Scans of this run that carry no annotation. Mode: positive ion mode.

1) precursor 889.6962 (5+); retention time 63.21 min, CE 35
x:1012.6269 i:999
x:704.8378 i:429
x:648.5289 i:293
x:1050.3643 i:197
x:988.4211 i:135
x:705.4482 i:67
x:1045.0168 i:64
x:591.9677 i:62
x:1013.5715 i:60
x:1408.8157 i:54
x:793.4195 i:53
x:943.0226 i:45
x:1364.2235 i:44
x:785.7167 i:42

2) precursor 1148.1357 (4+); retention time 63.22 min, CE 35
x:1334.5627 i:999
x:961.6167 i:809
x:1335.3024 i:568
x:876.5468 i:423
x:1370.0461 i:370
x:1419.5145 i:336
x:1370.9469 i:299
x:925.9030 i:285
x:926.6332 i:214
x:1420.3400 i:214
x:827.1060 i:178
x:1469.7985 i:168
x:1469.0011 i:159
x:770.4261 i:112

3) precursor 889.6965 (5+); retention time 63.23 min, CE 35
x:1013.1852 i:999
x:705.0584 i:581
x:648.2954 i:129
x:1050.6123 i:129
x:737.8519 i:71
x:591.8455 i:69
x:696.1027 i:61
x:648.9632 i:57
x:639.6161 i:51
x:1364.3175 i:49
x:1051.2909 i:42
x:991.5031 i:41
x:736.9786 i:40
x:793.7094 i:39

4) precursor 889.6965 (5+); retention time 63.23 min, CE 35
x:704.9551 i:999
x:1012.6459 i:932
x:1013.2964 i:879
x:648.4362 i:309
x:1050.5876 i:194
x:736.9796 i:164
x:1088.0844 i:93
x:1364.3477 i:79
x:793.5666 i:76
x:907.3027 i:70
x:591.7123 i:68
x:1045.2168 i:67
x:988.7354 i:64
x:737.7291 i:63

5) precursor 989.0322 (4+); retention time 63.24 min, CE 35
x:1068.2075 i:999
x:1067.3221 i:666
x:1116.9266 i:527
x:905.0874 i:516
x:909.1461 i:500
x:1202.6481 i:493
x:1117.9763 i:437
x:1201.8448 i:367
x:1174.3704 i:352
x:1357.4519 i:337
x:909.9984 i:334
x:859.5726 i:260
x:938.4270 i:210
x:860.5580 i:202

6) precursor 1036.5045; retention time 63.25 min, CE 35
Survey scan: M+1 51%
x:1001.2961 i:999
x:1019.4303 i:939
x:839.3275 i:115
x:856.5956 i:42
x:871.9797 i:37
x:983.4353 i:35
x:857.5697 i:20

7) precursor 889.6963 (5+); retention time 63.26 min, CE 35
x:1013.0386 i:999
x:704.8546 i:538
x:648.3961 i:281
x:1050.6239 i:174
x:705.6235 i:123
x:1012.4288 i:97
x:591.9014 i:76
x:1014.4067 i:74
x:988.8275 i:71
x:793.4732 i:69
x:695.8409 i:61
x:1015.6197 i:61
x:1088.1091 i:57
x:737.0958 i:57

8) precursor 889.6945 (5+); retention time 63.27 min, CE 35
x:1012.9542 i:999
x:704.8565 i:465
x:1013.7288 i:304
x:705.5096 i:216
x:648.5706 i:205
x:1051.1775 i:99
x:1050.3674 i:88
x:696.0853 i:74
x:1088.6785 i:67
x:591.8215 i:66
x:989.4621 i:62
x:793.5159 i:56
x:737.9392 i:53
x:1045.2263 i:50

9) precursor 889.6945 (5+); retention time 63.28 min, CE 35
x:1013.0132 i:999
x:705.0301 i:752
x:1013.7397 i:552
x:648.2372 i:238
x:648.9763 i:135
x:1050.6890 i:122
x:1051.3413 i:93
x:738.0346 i:81
x:794.4127 i:79
x:591.8031 i:76
x:737.1205 i:75
x:1007.4226 i:63
x:989.4932 i:58
x:1364.6062 i:54

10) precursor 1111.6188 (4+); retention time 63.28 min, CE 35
x:981.6212 i:999
x:1518.5253 i:708
x:1041.4413 i:580
x:819.5336 i:574
x:992.3767 i:478
x:664.4841 i:446
x:1075.8536 i:315

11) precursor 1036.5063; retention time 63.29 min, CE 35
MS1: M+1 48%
x:1019.3422 i:999
x:1001.5260 i:692
x:983.3829 i:103
x:1000.9124 i:93
x:838.3943 i:57
x:839.2130 i:53
x:820.4204 i:38
x:692.7408 i:33
x:861.2728 i:28
x:908.0249 i:22
x:917.2797 i:22

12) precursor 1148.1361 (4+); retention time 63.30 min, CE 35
x:1334.7086 i:999
x:961.6530 i:620
x:1369.7494 i:403
x:1419.9689 i:338
x:1370.3953 i:312
x:876.4490 i:232
x:770.3425 i:230
x:1469.0226 i:200
x:926.6385 i:192
x:1419.2682 i:168
x:925.8700 i:166
x:1334.0929 i:141
x:862.5321 i:138
x:867.3989 i:126

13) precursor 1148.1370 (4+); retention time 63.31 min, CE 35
x:1334.3585 i:999
x:1419.2748 i:971
x:826.8353 i:729
x:876.4360 i:693
x:1468.9373 i:411
x:747.9901 i:332
x:686.4980 i:330
x:1008.0964 i:271
x:1673.3572 i:246
x:925.9451 i:234
x:1121.5542 i:226
x:961.2927 i:221
x:1609.2382 i:160
x:1369.9083 i:147

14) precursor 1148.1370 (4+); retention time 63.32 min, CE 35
x:1336.0593 i:999
x:961.7405 i:654
x:877.2186 i:390
x:1371.6327 i:354
x:1420.7509 i:347
x:1470.6741 i:314
x:1336.8141 i:298
x:962.4601 i:298
x:926.2490 i:265
x:1335.2704 i:259
x:926.9756 i:238
x:827.0671 i:222
x:1370.9634 i:187
x:1421.7927 i:168

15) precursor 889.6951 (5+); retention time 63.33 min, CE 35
x:1012.9749 i:999
x:1013.6660 i:945
x:705.0218 i:871
x:648.4962 i:324
x:1051.2123 i:158
x:706.0184 i:153
x:591.8903 i:120
x:696.0781 i:97
x:737.0468 i:89
x:738.1500 i:85
x:989.3292 i:82
x:823.3411 i:78
x:794.1607 i:70
x:1007.4964 i:68

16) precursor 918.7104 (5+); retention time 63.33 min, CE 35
x:961.7919 i:999
x:890.6342 i:917
x:1335.4329 i:791
x:876.6426 i:596
x:817.7859 i:580
x:827.1953 i:576
x:926.0950 i:535
x:687.5944 i:527
x:770.4859 i:432
x:938.3545 i:407
x:995.3725 i:404
x:686.8013 i:389
x:1334.5261 i:363
x:939.0836 i:346

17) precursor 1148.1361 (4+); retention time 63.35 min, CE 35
x:961.5890 i:999
x:1334.9144 i:857
x:1334.1923 i:847
x:1369.9072 i:645
x:876.5160 i:621
x:925.9270 i:599
x:1419.3983 i:462
x:826.8942 i:322
x:1420.2190 i:314
x:770.4205 i:283
x:1469.3368 i:250
x:856.5686 i:155
x:1525.5099 i:143
x:904.8710 i:122

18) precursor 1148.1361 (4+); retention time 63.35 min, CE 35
x:1334.1744 i:999
x:961.3082 i:512
x:925.9165 i:454
x:1369.7877 i:396
x:1419.6670 i:362
x:876.4005 i:164
x:1468.5482 i:151
x:1525.3776 i:130
x:686.3312 i:127
x:1334.8278 i:125
x:938.2588 i:118
x:770.3793 i:105
x:1609.8136 i:84
x:826.5568 i:84

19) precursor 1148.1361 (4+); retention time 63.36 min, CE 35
x:1336.0601 i:999
x:962.0304 i:684
x:1371.4464 i:494
x:926.5463 i:430
x:1335.2096 i:334
x:1421.4252 i:302
x:877.2003 i:301
x:1420.5155 i:293
x:1470.6724 i:267
x:1336.9098 i:171
x:1526.9323 i:155
x:963.0605 i:143
x:827.5979 i:134
x:876.4220 i:129

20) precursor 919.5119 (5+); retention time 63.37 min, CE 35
x:961.5223 i:999
x:687.5635 i:867
x:939.2185 i:864
x:1138.3107 i:807
x:1335.1769 i:785
x:1335.9700 i:732
x:876.6310 i:719
x:827.0718 i:668
x:770.6389 i:661
x:867.4937 i:622
x:761.5224 i:613
x:817.7429 i:513
x:938.2971 i:432
x:1073.8518 i:430

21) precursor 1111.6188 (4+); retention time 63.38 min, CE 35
x:949.4243 i:999
x:1518.5084 i:746
x:935.5061 i:708
x:820.8890 i:659
x:802.7728 i:473
x:1042.5580 i:270
x:933.4655 i:249
x:535.2758 i:216
x:1078.4418 i:215
x:849.2012 i:215
x:1075.2307 i:199
x:993.6190 i:164
x:1064.7797 i:130

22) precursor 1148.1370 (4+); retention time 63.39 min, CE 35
x:1335.2351 i:999
x:961.6326 i:593
x:926.1913 i:364
x:1370.8556 i:344
x:876.5612 i:319
x:1419.8986 i:280
x:1469.7971 i:247
x:1420.7236 i:207
x:1334.3237 i:164
x:770.4860 i:139
x:1370.0504 i:136
x:826.8036 i:119
x:962.5977 i:114
x:1525.9579 i:113

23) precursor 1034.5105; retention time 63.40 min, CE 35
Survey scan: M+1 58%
x:1016.2217 i:999
x:998.3567 i:907
x:980.2511 i:90
x:783.3959 i:73
x:854.4270 i:72
x:977.8806 i:69
x:836.2816 i:69
x:654.1403 i:45
x:548.4916 i:39
x:712.6989 i:37
x:990.0854 i:35
x:1016.8491 i:35
x:972.7156 i:32
x:591.2288 i:30

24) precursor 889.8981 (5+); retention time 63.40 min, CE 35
x:1012.8140 i:999
x:704.9553 i:587
x:648.3087 i:181
x:1050.4700 i:163
x:695.8853 i:98
x:988.5764 i:86
x:591.8395 i:68
x:989.1828 i:65
x:639.6599 i:57
x:1187.8579 i:52
x:991.1830 i:51
x:793.7843 i:49
x:1364.4240 i:47
x:535.3358 i:43

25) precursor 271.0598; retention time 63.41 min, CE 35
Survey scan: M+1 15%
x:271.0562 i:999
x:152.9416 i:317
x:253.2090 i:174
x:203.0098 i:165
x:229.1187 i:101
x:243.1943 i:55
x:225.1533 i:49
x:144.9790 i:45
x:252.0971 i:45
x:118.9504 i:30
x:211.1434 i:29
x:229.8944 i:26
x:121.0945 i:21
x:187.0352 i:16

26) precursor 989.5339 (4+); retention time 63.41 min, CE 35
x:1068.3110 i:999
x:1117.8311 i:521
x:905.3438 i:436
x:1203.3589 i:404
x:909.1058 i:398
x:1069.3182 i:380
x:1202.3960 i:374
x:910.0249 i:364
x:1357.6482 i:336
x:860.1505 i:235
x:860.9280 i:194
x:1118.6157 i:157
x:775.5425 i:130
x:1358.6002 i:125

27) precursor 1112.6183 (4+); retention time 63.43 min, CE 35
x:1519.3995 i:999
x:1518.6544 i:827
x:704.9959 i:474
x:1012.9949 i:279
x:648.4819 i:237
x:1364.4784 i:201
x:1408.7589 i:140
x:859.4900 i:88
x:696.0415 i:88
x:1575.9756 i:53
x:1575.2289 i:48
x:1409.7953 i:43
x:639.4525 i:38
x:1363.6351 i:35

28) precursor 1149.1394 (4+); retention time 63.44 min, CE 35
x:1335.1515 i:999
x:961.6515 i:760
x:926.1216 i:477
x:1370.9307 i:418
x:1420.0985 i:359
x:1335.8488 i:311
x:876.4277 i:302
x:827.0505 i:248
x:1469.8878 i:239
x:1370.0577 i:237
x:877.1285 i:177
x:1526.4669 i:172
x:1334.2346 i:154
x:770.6119 i:140

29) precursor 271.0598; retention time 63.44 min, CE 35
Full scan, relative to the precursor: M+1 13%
x:152.9896 i:999
x:203.0488 i:515
x:253.1700 i:510
x:229.1294 i:337
x:225.0007 i:298
x:252.0942 i:190
x:243.2297 i:153
x:145.0104 i:105
x:119.0504 i:96
x:163.0333 i:67
x:153.9798 i:66
x:121.0584 i:64
x:211.1924 i:56
x:235.0445 i:51

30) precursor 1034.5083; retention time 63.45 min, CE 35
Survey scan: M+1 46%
x:998.4470 i:999
x:1016.3912 i:743
x:872.1130 i:94
x:921.0819 i:67
x:836.5980 i:52
x:956.7659 i:48
x:807.5742 i:41
x:906.0581 i:39
x:808.7355 i:38
x:948.4984 i:36
x:944.4736 i:33
x:835.8348 i:29
x:842.6353 i:27
x:980.4293 i:24

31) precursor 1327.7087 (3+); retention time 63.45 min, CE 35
x:1618.9493 i:999
x:1370.5555 i:997
x:1617.5972 i:703
x:1476.7142 i:701
x:1463.3651 i:656
x:1618.3096 i:594
x:1604.5883 i:589
x:1476.0032 i:498
x:1357.0276 i:490
x:1477.5176 i:490
x:1605.2418 i:487
x:1371.5514 i:455
x:1420.0023 i:426
x:1420.8893 i:278

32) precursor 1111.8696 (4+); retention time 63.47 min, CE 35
x:1518.5211 i:999
x:1519.3146 i:962
x:705.0002 i:547
x:648.3975 i:307
x:1013.0145 i:187
x:1575.4491 i:118
x:696.0784 i:105
x:1408.6404 i:103
x:1182.6206 i:69
x:591.8083 i:66
x:1551.0975 i:63
x:1409.8525 i:57
x:1364.0520 i:52
x:1178.0750 i:48

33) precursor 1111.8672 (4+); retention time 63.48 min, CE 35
x:1519.4089 i:999
x:1518.6454 i:907
x:704.8395 i:379
x:648.5244 i:209
x:1012.7529 i:154
x:1013.3563 i:149
x:1364.5426 i:146
x:591.7104 i:123
x:705.5320 i:114
x:1408.6908 i:99
x:696.1986 i:95
x:859.3805 i:82
x:1050.5681 i:59
x:1575.2438 i:58

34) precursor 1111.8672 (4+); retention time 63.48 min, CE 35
x:1519.6415 i:999
x:1518.7150 i:369
x:705.0447 i:363
x:1013.1116 i:147
x:648.4796 i:145
x:1364.4088 i:97
x:1013.7571 i:79
x:1408.6556 i:73
x:1575.8424 i:63
x:1365.2725 i:56
x:696.1589 i:54
x:1409.7057 i:46
x:859.6527 i:41
x:1051.1215 i:31

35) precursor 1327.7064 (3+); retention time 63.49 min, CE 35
x:1618.9659 i:999
x:1476.8981 i:973
x:1463.2418 i:935
x:1370.5918 i:853
x:1605.1278 i:779
x:1618.2491 i:707
x:1475.9097 i:611
x:1617.6471 i:586
x:1604.1238 i:525
x:1420.4133 i:481
x:1369.7688 i:443
x:1357.4319 i:402
x:1371.3611 i:384
x:1356.5094 i:359

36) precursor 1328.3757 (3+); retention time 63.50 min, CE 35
x:1619.0934 i:999
x:1605.6888 i:854
x:1464.0392 i:646
x:1371.5051 i:567
x:1358.0471 i:547
x:1476.9158 i:467
x:1604.6964 i:449
x:1478.0400 i:349
x:1462.9528 i:296
x:1407.0262 i:293
x:1357.1272 i:242
x:1370.4680 i:187
x:1420.5789 i:174
x:1407.8580 i:114

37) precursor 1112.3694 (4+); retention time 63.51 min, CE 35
x:1518.5848 i:999
x:1519.3105 i:740
x:704.8217 i:317
x:1013.0420 i:260
x:1364.5292 i:140
x:648.3212 i:128
x:1408.7255 i:110
x:705.4911 i:83
x:1363.6921 i:77
x:859.6321 i:72
x:696.1563 i:65
x:1409.7457 i:60
x:1012.3873 i:57
x:1575.1576 i:53

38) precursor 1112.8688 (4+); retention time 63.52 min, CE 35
x:1519.5760 i:999
x:1518.6080 i:277
x:704.8820 i:242
x:1013.4678 i:167
x:705.5276 i:142
x:648.2811 i:138
x:1364.9091 i:90
x:1408.7205 i:77
x:1012.8660 i:62
x:1364.1666 i:56
x:1575.9034 i:52
x:648.9278 i:52
x:591.9003 i:46
x:1409.6578 i:36

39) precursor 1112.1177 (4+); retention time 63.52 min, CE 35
x:1518.4553 i:999
x:704.7306 i:270
x:648.3668 i:100
x:1363.7450 i:100
x:639.6409 i:85
x:1012.6743 i:81
x:695.9072 i:53
x:1574.8475 i:44
x:1408.3224 i:44
x:1050.4763 i:43
x:691.0781 i:36
x:706.0501 i:33
x:582.9961 i:30
x:590.4872 i:29

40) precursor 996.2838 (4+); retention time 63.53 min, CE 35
x:1080.9875 i:999
x:1081.9756 i:918
x:1215.8352 i:778
x:914.2688 i:633
x:1216.8428 i:628
x:909.8905 i:522
x:860.7842 i:458
x:1130.6105 i:446
x:1238.8025 i:365
x:1187.3433 i:343
x:1371.0010 i:325
x:1082.7086 i:318
x:908.9044 i:301
x:859.7213 i:297

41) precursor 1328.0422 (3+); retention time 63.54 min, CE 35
x:1619.1150 i:999
x:1477.1722 i:958
x:1605.0319 i:938
x:1463.6715 i:839
x:1370.8317 i:817
x:1357.4465 i:735
x:1618.1317 i:719
x:1371.8500 i:352
x:1604.1461 i:328
x:1420.5349 i:319
x:1605.8866 i:289
x:1476.1102 i:282
x:1462.5485 i:269
x:1407.3561 i:265

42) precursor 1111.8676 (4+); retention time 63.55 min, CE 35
x:1518.5287 i:999
x:648.1795 i:170
x:1012.7677 i:146
x:704.8002 i:113
x:1575.0873 i:86
x:705.4232 i:80
x:1363.9608 i:67
x:1408.5336 i:67
x:696.0831 i:66
x:1519.5657 i:54
x:1486.5936 i:49
x:1050.6915 i:45
x:1295.6028 i:41
x:1069.5236 i:36

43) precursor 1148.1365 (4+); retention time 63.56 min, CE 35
x:1335.5348 i:999
x:961.6672 i:574
x:876.8558 i:360
x:926.2007 i:356
x:1420.9180 i:306
x:1371.2518 i:220
x:1370.5620 i:216
x:1420.0378 i:199
x:1470.1798 i:191
x:1336.3538 i:187
x:962.6185 i:138
x:770.6310 i:117
x:1334.6531 i:112
x:827.4753 i:110

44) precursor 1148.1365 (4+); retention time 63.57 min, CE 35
x:1334.2499 i:999
x:961.5394 i:851
x:1369.6268 i:690
x:925.8541 i:498
x:1419.1677 i:398
x:826.8879 i:388
x:1468.8580 i:366
x:770.4171 i:248
x:761.6550 i:221
x:1559.7152 i:146
x:699.2936 i:137
x:985.3760 i:133
x:613.2751 i:130
x:876.5138 i:130

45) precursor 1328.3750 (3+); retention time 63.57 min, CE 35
x:1605.4546 i:999
x:1619.0792 i:469
x:1464.0284 i:391
x:1357.9193 i:331
x:1463.0886 i:312
x:1371.0508 i:293
x:1357.0479 i:218
x:1477.1282 i:194
x:1477.7574 i:183
x:1617.9938 i:135
x:1407.3094 i:132
x:1420.1283 i:127
x:1476.3295 i:118
x:1371.7438 i:103

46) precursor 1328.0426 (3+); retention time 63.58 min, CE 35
x:1604.6654 i:999
x:1618.9489 i:919
x:1477.3788 i:886
x:1605.5789 i:858
x:1463.4904 i:852
x:1618.0964 i:753
x:1370.5825 i:722
x:1371.4878 i:653
x:1357.2083 i:576
x:1476.3590 i:447
x:1358.0012 i:432
x:1462.5588 i:368
x:1619.6704 i:268
x:1419.9584 i:267

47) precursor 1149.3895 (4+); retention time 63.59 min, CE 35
x:1335.0355 i:999
x:1335.7545 i:825
x:962.1265 i:679
x:1371.4559 i:581
x:876.6417 i:577
x:1420.8298 i:559
x:1336.4374 i:455
x:926.6429 i:447
x:961.4435 i:442
x:1470.3998 i:378
x:827.5073 i:375
x:1370.6875 i:338
x:925.8752 i:312
x:770.6423 i:222

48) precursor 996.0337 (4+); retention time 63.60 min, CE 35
x:1081.2003 i:999
x:1131.6091 i:797
x:919.1394 i:689
x:1082.1431 i:644
x:909.3245 i:637
x:1215.7102 i:614
x:1130.8524 i:595
x:1187.2800 i:553
x:1080.4523 i:436
x:1216.9135 i:430
x:909.9540 i:356
x:833.2701 i:327
x:910.7236 i:307
x:860.6003 i:301

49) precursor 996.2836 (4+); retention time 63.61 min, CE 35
x:1081.4496 i:999
x:1131.1873 i:781
x:909.7294 i:771
x:1215.7686 i:533
x:1070.4539 i:522
x:1187.9385 i:519
x:1130.2611 i:470
x:775.5361 i:388
x:1216.5679 i:369
x:937.2219 i:300
x:928.0770 i:290
x:1371.0375 i:279
x:860.1663 i:273
x:860.8118 i:246

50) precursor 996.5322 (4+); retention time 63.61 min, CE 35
x:1081.6058 i:999
x:1216.7751 i:582
x:909.6198 i:570
x:1082.4790 i:531
x:1070.4628 i:433
x:976.0991 i:375
x:1131.0706 i:368
x:1131.8978 i:301
x:914.3424 i:227
x:976.8054 i:224
x:775.0659 i:215
x:1202.8979 i:199
x:1206.9779 i:188
x:803.8889 i:179

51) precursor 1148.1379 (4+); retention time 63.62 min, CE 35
x:1468.7672 i:999
x:961.3955 i:909
x:1334.2408 i:817
x:1419.2904 i:772
x:876.5220 i:573
x:1369.6166 i:538
x:925.9775 i:375
x:826.9058 i:189
x:1318.5927 i:166
x:869.4911 i:161
x:911.7286 i:157
x:735.0811 i:134
x:1104.1438 i:120
x:761.1414 i:118

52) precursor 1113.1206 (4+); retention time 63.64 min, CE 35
x:1520.1138 i:999
x:1519.0890 i:272
x:705.1012 i:264
x:1013.3105 i:126
x:1014.0154 i:100
x:648.2848 i:77
x:649.0372 i:76
x:592.0522 i:63
x:705.9422 i:59
x:1365.2338 i:56
x:1408.6477 i:55
x:696.0852 i:53
x:1364.5319 i:50
x:1409.7889 i:49

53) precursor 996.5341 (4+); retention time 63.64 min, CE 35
x:1131.9088 i:999
x:1082.0308 i:901
x:910.0697 i:780
x:914.6143 i:756
x:1081.3862 i:705
x:1216.6235 i:693
x:1130.9690 i:679
x:975.9448 i:673
x:1215.6912 i:536
x:860.8264 i:377
x:1068.1555 i:325
x:1070.1667 i:324
x:1082.8512 i:307
x:803.5684 i:267

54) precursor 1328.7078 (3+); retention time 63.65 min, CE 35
x:1605.0111 i:999
x:1463.6128 i:814
x:1464.5507 i:759
x:1605.8524 i:756
x:1358.4855 i:666
x:1606.5770 i:489
x:1619.6965 i:470
x:1407.4956 i:404
x:1477.9890 i:375
x:1618.7928 i:373
x:1357.7234 i:358
x:1357.0806 i:328
x:1371.0193 i:297
x:1371.6943 i:223

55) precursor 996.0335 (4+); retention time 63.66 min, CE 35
x:1080.3691 i:999
x:1081.1008 i:640
x:914.3993 i:631
x:1130.4636 i:630
x:1238.6572 i:629
x:1082.0698 i:576
x:977.3546 i:503
x:1216.1140 i:494
x:910.4128 i:419
x:1067.4131 i:386
x:860.8752 i:374
x:1215.2957 i:365
x:775.7649 i:357
x:919.1235 i:355

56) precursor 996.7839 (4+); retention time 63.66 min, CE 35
x:909.9686 i:999
x:914.3119 i:775
x:1131.6199 i:769
x:1070.3308 i:727
x:1082.2427 i:705
x:1216.4391 i:651
x:1081.3911 i:628
x:1071.1021 i:597
x:1217.1594 i:588
x:1132.4617 i:400
x:1068.2056 i:374
x:1371.3931 i:344
x:860.3589 i:338
x:1157.5950 i:311

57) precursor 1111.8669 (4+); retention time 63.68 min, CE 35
x:1519.9575 i:999
x:1013.6580 i:190
x:705.4880 i:163
x:704.8067 i:162
x:648.4695 i:141
x:1518.7610 i:135
x:1365.5358 i:74
x:1408.8125 i:57
x:696.1193 i:50
x:1364.4850 i:47
x:1576.0853 i:41
x:859.7673 i:37
x:1409.7539 i:35
x:592.1133 i:32

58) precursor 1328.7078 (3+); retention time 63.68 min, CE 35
x:1605.7946 i:999
x:1357.9620 i:845
x:1604.9269 i:767
x:1463.3605 i:663
x:1464.2441 i:631
x:1619.5315 i:461
x:1407.0023 i:416
x:1606.6937 i:398
x:1372.0652 i:342
x:1408.0231 i:323
x:1477.2572 i:317
x:1357.0469 i:302
x:1618.6407 i:260
x:1478.2189 i:247

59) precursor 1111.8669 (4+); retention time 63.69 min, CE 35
x:1518.2495 i:999
x:704.8075 i:212
x:1012.6191 i:197
x:1363.8075 i:159
x:1408.6467 i:98
x:591.6135 i:98
x:648.4006 i:82
x:1574.9823 i:73
x:583.2040 i:47
x:859.0922 i:43
x:1631.2972 i:40
x:485.9757 i:38
x:1069.4969 i:35
x:814.7943 i:33

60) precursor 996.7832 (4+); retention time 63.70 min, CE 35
x:1082.0225 i:999
x:1070.2073 i:599
x:1216.8569 i:439
x:1083.1464 i:416
x:1371.4474 i:352
x:976.3096 i:344
x:910.0630 i:328
x:1070.9236 i:300
x:1131.9668 i:288
x:1068.1824 i:267
x:1071.5437 i:237
x:938.0737 i:219
x:914.5605 i:215
x:938.8715 i:213

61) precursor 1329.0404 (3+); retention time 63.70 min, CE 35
x:1605.9144 i:999
x:1464.2091 i:670
x:1358.6304 i:401
x:1408.4659 i:183
x:1619.1532 i:172
x:1357.7922 i:167
x:1620.1115 i:165
x:1478.0353 i:150
x:1465.3842 i:143
x:1607.2180 i:135
x:1407.0540 i:112
x:1357.1761 i:108
x:1371.5012 i:97
x:1407.7057 i:93

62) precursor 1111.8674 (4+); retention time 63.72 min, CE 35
x:1518.2944 i:999
x:704.9529 i:298
x:648.3925 i:183
x:1012.5461 i:171
x:1408.7286 i:98
x:1050.2433 i:96
x:519.3112 i:45
x:949.5591 i:44
x:1334.6337 i:42
x:696.2729 i:36
x:1363.7548 i:34
x:1519.5830 i:34
x:1146.8171 i:33
x:988.6074 i:31

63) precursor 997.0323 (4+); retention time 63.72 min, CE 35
x:1070.7944 i:999
x:976.1715 i:970
x:910.0817 i:958
x:1082.3040 i:930
x:1131.8190 i:700
x:1083.2050 i:696
x:1216.9098 i:645
x:976.9557 i:548
x:938.5270 i:544
x:1217.8096 i:479
x:914.6542 i:478
x:906.1875 i:447
x:1158.0691 i:407
x:1069.9019 i:384

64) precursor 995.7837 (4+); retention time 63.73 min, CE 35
x:1081.0901 i:999
x:914.1649 i:415
x:833.3656 i:379
x:936.4100 i:369
x:886.8286 i:332
x:914.9775 i:325
x:1068.2455 i:276
x:1529.7412 i:275
x:1121.5300 i:266
x:946.6359 i:261
x:908.7302 i:258
x:1274.2788 i:225
x:1187.4315 i:220
x:773.6250 i:218

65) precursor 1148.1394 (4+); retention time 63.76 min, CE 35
x:1334.5503 i:999
x:1335.4020 i:564
x:876.5046 i:518
x:961.3623 i:445
x:926.1403 i:405
x:1370.1359 i:402
x:962.0128 i:401
x:1419.5350 i:329
x:1420.2509 i:314
x:827.0448 i:266
x:1370.9161 i:229
x:1526.1183 i:179
x:1469.3345 i:159
x:1469.9705 i:159

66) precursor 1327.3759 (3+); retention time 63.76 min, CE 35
x:1617.9742 i:999
x:1604.0370 i:528
x:1370.0808 i:487
x:1604.8724 i:429
x:1477.0109 i:415
x:1356.5055 i:383
x:1462.4343 i:366
x:1476.3507 i:361
x:1463.3058 i:359
x:1475.6886 i:323
x:1370.9178 i:310
x:1618.9532 i:289
x:1419.9636 i:272
x:1406.4806 i:208

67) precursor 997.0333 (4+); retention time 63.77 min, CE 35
x:1070.8093 i:999
x:910.2858 i:419
x:1082.5100 i:407
x:976.4462 i:338
x:1216.5306 i:336
x:975.7209 i:329
x:1081.8046 i:289
x:1207.9087 i:269
x:1120.5098 i:250
x:1132.5756 i:249
x:938.2637 i:223
x:1217.7124 i:213
x:1131.7979 i:193
x:1068.9612 i:188

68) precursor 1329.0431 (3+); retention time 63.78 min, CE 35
x:1606.2201 i:999
x:1464.7330 i:695
x:1605.0941 i:333
x:1358.8413 i:323
x:1463.4615 i:276
x:1357.5684 i:256
x:1358.2094 i:207
x:1408.4359 i:196
x:1620.1288 i:180
x:1371.4915 i:157
x:1477.6226 i:155
x:1407.1227 i:150
x:1619.2594 i:130
x:773.1623 i:106

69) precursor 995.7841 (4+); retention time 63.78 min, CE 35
x:1130.9486 i:999
x:919.8862 i:839
x:886.3121 i:800
x:1080.7852 i:799
x:919.0186 i:787
x:936.6682 i:710
x:1215.5500 i:536
x:1081.8978 i:524
x:1216.5217 i:517
x:908.6045 i:407
x:1069.1544 i:396
x:887.1005 i:383
x:1007.7957 i:350
x:911.0370 i:347

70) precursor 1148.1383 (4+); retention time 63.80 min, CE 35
x:1334.5459 i:999
x:961.6938 i:902
x:1335.3295 i:659
x:1370.7352 i:379
x:1369.9996 i:343
x:876.3928 i:308
x:1419.5878 i:303
x:1420.4387 i:291
x:925.7725 i:270
x:826.8608 i:240
x:770.5403 i:195
x:926.5773 i:178
x:1468.9830 i:171
x:1469.8497 i:158

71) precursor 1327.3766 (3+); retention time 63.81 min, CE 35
x:1617.9692 i:999
x:1604.5775 i:862
x:1370.0664 i:668
x:1476.0562 i:645
x:1476.9606 i:485
x:1356.4043 i:429
x:1462.4459 i:424
x:1463.1943 i:390
x:1618.8411 i:347
x:1357.2786 i:341
x:1419.8676 i:339
x:1370.7600 i:329
x:1603.7588 i:323
x:1617.1040 i:309

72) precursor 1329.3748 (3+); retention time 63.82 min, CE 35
x:1606.1664 i:999
x:1465.0016 i:750
x:1358.4285 i:734
x:1607.0135 i:396
x:1464.0057 i:368
x:1408.4219 i:285
x:1359.4336 i:201
x:1620.0109 i:141
x:1407.6217 i:133
x:1038.0513 i:118
x:773.1725 i:105
x:1478.6173 i:99
x:1607.8158 i:95
x:1605.1056 i:82

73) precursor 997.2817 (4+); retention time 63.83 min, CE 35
x:914.9005 i:999
x:1069.6387 i:979
x:1071.2042 i:806
x:976.7859 i:722
x:1217.8047 i:695
x:938.9814 i:681
x:1083.3933 i:635
x:1082.3979 i:555
x:910.4036 i:542
x:887.8147 i:501
x:1119.9952 i:481
x:817.7609 i:364
x:1203.2686 i:344
x:1068.4504 i:342

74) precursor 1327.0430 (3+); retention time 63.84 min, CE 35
x:1617.5787 i:999
x:1475.9945 i:667
x:1603.9752 i:653
x:1369.5322 i:643
x:1370.4731 i:611
x:1462.4750 i:514
x:1618.3353 i:468
x:1356.5110 i:384
x:1476.8749 i:346
x:1406.0804 i:268
x:1616.8002 i:257
x:1419.7531 i:210
x:1418.9276 i:165
x:1604.7252 i:159

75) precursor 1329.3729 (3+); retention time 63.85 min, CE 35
x:1606.4249 i:999
x:1464.9874 i:404
x:1358.1285 i:296
x:1464.3290 i:219
x:1358.8126 i:202
x:1408.2278 i:185
x:1463.7264 i:167
x:1359.4922 i:164
x:1407.3646 i:117
x:1478.5848 i:94
x:1605.1926 i:91
x:1620.5248 i:84
x:1203.3683 i:83
x:1409.0612 i:80

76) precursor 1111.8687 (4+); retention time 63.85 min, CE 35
x:1520.2367 i:999
x:1519.3058 i:219
x:1013.6835 i:204
x:705.5685 i:167
x:704.8461 i:166
x:648.9953 i:74
x:591.9174 i:63
x:859.7079 i:61
x:648.2031 i:59
x:1365.0939 i:52
x:1409.7001 i:50
x:1408.6619 i:46
x:696.1467 i:46
x:1365.7948 i:45

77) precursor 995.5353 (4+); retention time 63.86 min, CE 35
x:908.9161 i:999
x:918.8107 i:837
x:1080.5742 i:725
x:886.6565 i:722
x:909.6970 i:701
x:978.0978 i:661
x:906.0101 i:628
x:936.7765 i:606
x:937.6047 i:584
x:1081.5947 i:535
x:803.7214 i:512
x:1401.8125 i:473
x:975.1140 i:470
x:1187.1395 i:464

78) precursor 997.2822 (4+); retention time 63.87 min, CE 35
x:1071.0482 i:999
x:1131.9158 i:887
x:939.5923 i:853
x:1070.2277 i:852
x:910.6066 i:733
x:775.7959 i:691
x:1082.6595 i:664
x:805.3020 i:608
x:1071.7937 i:602
x:977.4746 i:592
x:1203.3607 i:568
x:1218.2273 i:567
x:906.2159 i:485
x:861.7295 i:475

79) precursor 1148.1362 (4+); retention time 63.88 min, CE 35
x:1334.4332 i:999
x:961.5510 i:639
x:1419.5692 i:464
x:1370.3373 i:393
x:925.9962 i:369
x:876.3474 i:253
x:1335.3099 i:250
x:826.9706 i:249
x:1469.0039 i:237
x:1369.6704 i:217
x:770.4082 i:141
x:877.0560 i:122
x:926.6770 i:97
x:911.9701 i:87

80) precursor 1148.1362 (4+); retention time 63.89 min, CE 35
x:1334.3573 i:999
x:961.5619 i:436
x:1419.4528 i:395
x:1369.9064 i:347
x:876.5245 i:336
x:1469.0286 i:218
x:925.9214 i:213
x:1525.4955 i:170
x:827.0312 i:170
x:770.3094 i:86
x:952.5619 i:82
x:1609.5552 i:65
x:770.9294 i:63
x:904.8976 i:58

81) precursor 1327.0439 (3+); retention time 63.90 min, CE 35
x:1618.0962 i:999
x:1370.3912 i:682
x:1617.1445 i:602
x:1475.5841 i:529
x:1604.2689 i:485
x:1462.4102 i:433
x:1369.3811 i:424
x:1356.4232 i:405
x:1476.2917 i:340
x:1419.8663 i:337
x:1476.8971 i:320
x:1405.8898 i:279
x:1603.5594 i:177
x:1418.9037 i:170

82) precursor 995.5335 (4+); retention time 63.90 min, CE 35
x:886.6230 i:999
x:937.5684 i:651
x:918.9153 i:650
x:977.7098 i:568
x:936.8895 i:556
x:1370.1998 i:519
x:953.6483 i:511
x:909.3959 i:452
x:1215.7371 i:386
x:1130.3593 i:382
x:736.7707 i:381
x:1272.7104 i:376
x:877.6680 i:373
x:1081.0396 i:356

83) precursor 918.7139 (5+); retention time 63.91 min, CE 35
x:876.6624 i:999
x:961.8799 i:879
x:938.3353 i:803
x:867.4377 i:741
x:818.0291 i:633
x:1334.8065 i:616
x:826.9719 i:586
x:890.8317 i:531
x:939.1317 i:481
x:1045.1016 i:449
x:687.2631 i:431
x:995.7576 i:400
x:890.1177 i:368
x:1137.8044 i:367

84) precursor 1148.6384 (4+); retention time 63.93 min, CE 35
x:1334.5209 i:999
x:1370.0028 i:456
x:961.4243 i:439
x:1419.7930 i:413
x:926.0759 i:397
x:876.3888 i:283
x:827.1141 i:247
x:1469.4845 i:208
x:1335.3188 i:188
x:905.0503 i:127
x:962.2522 i:126
x:770.4360 i:95
x:1419.1097 i:79
x:1525.4290 i:77

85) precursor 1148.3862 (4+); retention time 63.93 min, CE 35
x:1334.2850 i:999
x:961.4467 i:417
x:1419.4415 i:322
x:926.1293 i:268
x:876.4396 i:215
x:1468.9843 i:201
x:1369.7642 i:195
x:826.8899 i:129
x:911.9703 i:125
x:1673.4779 i:98
x:1609.2985 i:91
x:962.0869 i:89
x:770.2766 i:77
x:1525.3480 i:65

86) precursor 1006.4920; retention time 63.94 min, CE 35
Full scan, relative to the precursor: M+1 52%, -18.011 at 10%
x:988.2415 i:999
x:951.7542 i:433
x:967.7777 i:410
x:947.4697 i:255
x:994.9596 i:111
x:826.6970 i:105
x:971.9299 i:97
x:310.1911 i:87
x:942.7000 i:86
x:963.4801 i:85
x:966.3572 i:77
x:970.3796 i:74
x:972.5903 i:70
x:763.4556 i:69

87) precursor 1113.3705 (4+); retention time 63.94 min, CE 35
x:1520.4319 i:999
x:1519.6368 i:534
x:705.0608 i:337
x:1013.7358 i:288
x:648.5092 i:185
x:1365.8356 i:82
x:1365.0778 i:79
x:1518.9231 i:79
x:705.9078 i:72
x:859.7172 i:63
x:1409.7750 i:61
x:649.4647 i:57
x:1408.7874 i:55
x:592.0875 i:53

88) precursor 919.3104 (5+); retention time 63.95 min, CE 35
x:961.5457 i:999
x:876.4987 i:546
x:770.5441 i:424
x:890.4055 i:411
x:867.2858 i:407
x:938.9795 i:357
x:1334.7150 i:343
x:1335.4379 i:332
x:926.2156 i:328
x:980.0356 i:300
x:867.9645 i:295
x:761.2039 i:280
x:938.0966 i:277
x:1138.5573 i:260

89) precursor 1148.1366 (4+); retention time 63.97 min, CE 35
x:1335.8812 i:999
x:1371.0585 i:939
x:1420.6019 i:908
x:1335.2692 i:899
x:961.4207 i:872
x:926.1344 i:839
x:1334.6478 i:786
x:962.1565 i:762
x:1469.8376 i:462
x:876.9603 i:449
x:826.8505 i:363
x:876.3434 i:356
x:1370.0934 i:298
x:770.5079 i:298

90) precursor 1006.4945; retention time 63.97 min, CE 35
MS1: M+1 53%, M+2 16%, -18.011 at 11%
x:988.2878 i:999
x:951.5592 i:419
x:968.0864 i:293
x:947.1510 i:199
x:914.9883 i:145
x:977.4880 i:140
x:980.9155 i:139
x:956.1597 i:130
x:774.9174 i:130
x:963.5608 i:126
x:976.5557 i:123
x:809.7230 i:89
x:889.9496 i:80
x:640.8600 i:65

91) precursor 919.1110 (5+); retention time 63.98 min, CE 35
x:979.7867 i:999
x:1334.4562 i:942
x:770.5214 i:809
x:961.3945 i:784
x:938.1636 i:739
x:876.3454 i:735
x:686.5533 i:697
x:867.4085 i:595
x:761.5767 i:497
x:827.0200 i:492
x:938.9592 i:481
x:995.5486 i:466
x:994.7252 i:457
x:1044.7815 i:401

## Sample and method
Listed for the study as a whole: Petroselinum crispum, blank sample
MS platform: LTQ-FT (Thermo Fisher Scientific)
Sample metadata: organism: Petroselinum crispum; treatment: greenhouse grown, 34S labeled; tissue: shoot; cultivar: Paramount
Study: LC-MS analysis of parsley
